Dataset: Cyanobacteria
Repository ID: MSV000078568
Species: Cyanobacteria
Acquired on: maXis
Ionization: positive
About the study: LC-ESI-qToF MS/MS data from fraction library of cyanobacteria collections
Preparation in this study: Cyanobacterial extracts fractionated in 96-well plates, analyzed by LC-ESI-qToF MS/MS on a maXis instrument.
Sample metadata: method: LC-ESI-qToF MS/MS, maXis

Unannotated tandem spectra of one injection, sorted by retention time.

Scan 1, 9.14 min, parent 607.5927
Mass      abundance
-------------------
120.080   33
127.113   36
272.259   33
327.226   38
332.911   34
433.212   45
460.219   61
461.227   52
477.221   34
504.222   35
533.252   100
534.260   48
535.264   79
550.258   56
551.268   33
576.937   36
604.423   44
605.433   52

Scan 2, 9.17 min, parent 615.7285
Mass      abundance
-------------------
81.050    33
143.092   28
174.136   27
184.881   30
189.126   29
254.250   25
272.255   28
310.250   40
315.046   35
340.932   25
516.204   31
518.235   26
520.228   27
521.216   30
552.367   26
594.460   34
613.336   26
613.406   100

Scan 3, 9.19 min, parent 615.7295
Mass      abundance
-------------------
139.042   66
175.143   54
203.072   53
276.263   78
310.248   74
311.251   64
333.212   57
445.682   58
514.194   100
552.221   59
576.471   73
582.326   56
596.441   76
606.993   53
612.909   54
613.352   56
613.402   81
614.193   77

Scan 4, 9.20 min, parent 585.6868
Mass      abundance
-------------------
95.067    64
106.874   78
117.066   55
123.114   63
211.198   54
217.902   58
220.157   64
244.154   55
260.955   58
277.271   100
286.110   54
304.903   60
345.243   67
498.407   59
509.758   66
548.313   55
557.254   59
573.424   63

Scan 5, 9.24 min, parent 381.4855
Mass      abundance
-------------------
109.100   100
128.025   51
145.101   49
147.114   66
150.010   81
167.070   63
225.830   49
275.194   63
285.263   61
303.124   53
308.329   65
322.234   53
325.177   58
341.685   52
349.233   66
351.154   51
358.184   61
365.341   52

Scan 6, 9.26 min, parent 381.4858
Mass      abundance
-------------------
109.100   100
112.117   17
127.109   17
143.932   20
146.917   16
153.018   19
153.168   16
155.876   16
156.060   22
158.994   16
179.140   17
196.065   17
201.033   17
259.098   15
296.328   15
313.205   16
341.186   16
360.746   15

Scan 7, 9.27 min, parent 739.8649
Mass      abundance
-------------------
159.082   31
201.996   32
241.155   30
321.246   46
371.049   28
381.290   55
388.360   29
401.228   31
429.146   32
441.248   100
442.248   38
634.131   31
659.493   29
723.916   28
736.464   45
737.243   69
737.311   36
737.480   46

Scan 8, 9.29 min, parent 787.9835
Mass      abundance
-------------------
139.121   75
147.853   20
443.182   28
445.189   30
447.193   38
448.189   21
479.150   24
481.137   29
607.493   23
752.238   25
754.249   25
784.179   27
784.265   22
785.200   100
785.469   21
786.209   98
786.304   35
786.359   22

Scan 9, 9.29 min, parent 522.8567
Mass      abundance
-------------------
107.082   36
133.105   28
136.106   28
153.049   36
156.060   29
157.058   29
175.009   29
198.126   33
199.130   32
220.935   28
239.245   32
256.070   28
264.138   30
306.281   29
384.107   100
464.129   32
466.864   31
505.218   28

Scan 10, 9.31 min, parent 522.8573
Mass      abundance
-------------------
52.062    64
156.056   57
184.070   53
213.076   56
226.152   55
265.150   52
271.319   67
273.181   54
278.760   56
283.168   57
291.191   50
382.109   100
384.099   55
425.205   50
476.356   48
520.996   62
521.234   74
521.334   83

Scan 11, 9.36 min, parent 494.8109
Mass      abundance
-------------------
116.108   58
137.013   59
141.164   58
182.062   41
226.951   100
280.005   51
288.922   70
304.102   44
362.747   57
385.252   42
387.712   43
437.055   63
456.148   46
458.135   58
459.222   56
477.366   46
479.363   45
493.308   48

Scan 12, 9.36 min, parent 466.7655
Mass      abundance
-------------------
105.067   29
196.104   29
199.127   39
229.031   26
231.223   30
235.008   30
242.283   100
309.374   35
337.216   29
401.044   29
407.079   30
412.683   29
424.328   31
429.393   35
437.271   27
449.184   31
459.418   29
460.873   30

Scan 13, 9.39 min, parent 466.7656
Mass      abundance
-------------------
157.987   100
171.119   75
188.136   87
193.042   75
205.141   82
242.283   80
243.285   87
257.205   74
343.139   90
343.704   75
354.282   84
382.107   82
392.097   89
401.032   74
410.060   74
424.673   85
435.251   82
464.384   82

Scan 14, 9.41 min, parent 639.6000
Mass      abundance
-------------------
421.235   38
422.242   28
451.210   27
452.214   27
465.227   44
466.236   40
492.212   25
503.241   58
507.274   52
508.279   52
535.269   96
536.271   49
537.254   35
552.272   100
553.276   43
579.259   50
580.262   25
621.268   34

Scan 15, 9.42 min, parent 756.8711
Mass      abundance
-------------------
185.037   40
301.088   72
315.094   33
373.102   72
385.179   51
441.240   40
442.265   36
500.258   62
513.261   52
514.271   47
555.306   39
584.348   34
737.484   100
738.490   45
753.472   41
754.471   33
754.512   40
755.166   33

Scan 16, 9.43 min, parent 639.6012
Mass      abundance
-------------------
421.237   22
422.242   26
451.212   43
465.228   44
466.234   39
503.243   54
504.247   21
507.274   38
508.278   28
535.268   59
536.274   33
537.249   25
552.269   100
553.274   24
561.247   29
579.260   50
580.261   30
621.272   24

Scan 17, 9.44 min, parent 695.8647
Mass      abundance
-------------------
145.842   48
227.129   51
257.211   100
275.188   64
316.686   48
337.117   57
423.308   48
431.308   49
438.279   71
480.313   59
507.461   60
521.219   49
554.205   48
594.236   48
671.873   54
678.605   48
693.138   49
693.456   76

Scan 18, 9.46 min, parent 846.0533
Mass      abundance
-------------------
94.132    62
156.958   52
167.150   91
271.133   54
449.361   54
455.001   54
475.203   61
505.129   54
507.170   53
555.298   56
558.223   56
826.611   53
832.118   58
843.188   84
843.273   100
843.376   69
843.533   61
844.183   84

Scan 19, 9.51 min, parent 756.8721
Mass      abundance
-------------------
226.949   24
320.236   21
334.205   43
385.182   19
441.249   21
443.251   19
469.273   22
513.270   24
538.305   23
625.354   100
626.352   23
723.233   28
744.741   18
752.463   29
753.469   53
754.237   19
754.477   23
755.246   21

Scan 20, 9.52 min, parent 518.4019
Mass      abundance
-------------------
109.099   58
110.027   72
124.114   58
125.109   65
141.026   68
142.949   68
156.051   63
161.093   67
165.036   62
196.117   60
270.307   62
388.111   65
441.332   55
447.326   64
479.297   63
504.296   63
515.355   62
516.148   100

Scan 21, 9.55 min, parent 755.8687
Mass      abundance
-------------------
181.173   11
425.181   15
441.240   31
442.255   7
453.127   7
469.275   19
595.445   7
625.354   100
625.963   7
626.359   21
627.360   13
653.382   38
654.394   23
752.467   32
753.314   11
753.456   13
753.561   8
754.273   7

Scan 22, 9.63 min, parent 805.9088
Mass      abundance
-------------------
243.080   24
294.935   38
331.185   35
465.150   22
475.331   29
497.305   100
498.309   67
549.264   56
550.278   36
550.315   20
643.458   21
703.395   34
704.400   24
716.806   21
803.170   22
803.220   36
803.437   36
804.247   51

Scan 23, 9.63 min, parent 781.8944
Mass      abundance
-------------------
291.192   14
301.080   12
313.272   46
314.270   14
365.230   21
509.282   12
556.307   11
567.311   16
570.327   12
581.332   12
603.461   100
604.462   18
605.469   16
621.457   15
665.406   12
693.420   21
779.501   22
780.276   13

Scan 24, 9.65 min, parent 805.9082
Mass      abundance
-------------------
181.048   34
331.184   37
362.919   33
497.304   100
498.317   34
549.269   60
643.445   33
802.251   44
802.303   51
802.434   33
802.480   52
803.142   54
803.237   36
803.348   49
803.506   34
803.555   36
804.265   53
804.318   85

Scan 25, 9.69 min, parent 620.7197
Mass      abundance
-------------------
123.123   57
134.091   49
144.077   49
253.263   49
305.216   49
377.689   60
460.143   57
504.167   50
521.221   54
532.308   55
577.274   68
578.297   72
579.279   51
599.194   59
617.928   57
618.174   56
618.248   72
618.471   100

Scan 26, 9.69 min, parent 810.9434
Mass      abundance
-------------------
125.109   35
167.150   32
324.115   42
340.160   34
413.370   33
427.239   34
494.298   34
497.306   42
521.392   31
553.291   37
627.767   32
693.411   32
792.447   38
807.516   100
808.491   55
808.530   34
809.188   35
809.283   50

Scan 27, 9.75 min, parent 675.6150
Mass      abundance
-------------------
118.073   14
421.275   12
443.219   13
471.220   16
487.210   19
498.202   19
499.206   13
535.270   100
536.277   45
549.280   37
550.287   16
557.246   47
558.250   14
560.254   13
603.247   18
604.264   14
631.279   16
673.158   35

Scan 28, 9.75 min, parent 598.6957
Mass      abundance
-------------------
131.084   66
142.935   72
179.107   82
210.060   61
215.996   70
259.200   61
305.243   74
328.178   71
333.041   67
507.321   61
531.448   61
562.173   63
578.476   75
585.368   64
595.409   67
596.245   62
596.399   67
596.910   100

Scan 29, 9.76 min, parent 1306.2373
Mass      abundance
-------------------
553.305   4
610.320   4
635.284   4
636.285   5
653.293   100
654.297   50
655.300   19
656.309   4
675.257   3

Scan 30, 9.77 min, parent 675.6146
Mass      abundance
-------------------
144.067   10
421.239   13
521.254   11
535.268   34
536.275   22
549.287   100
550.290   39
557.244   25
571.267   65
572.264   12
599.259   21
600.265   10
602.244   13
616.262   20
617.272   10
631.287   28
632.275   10
655.528   11
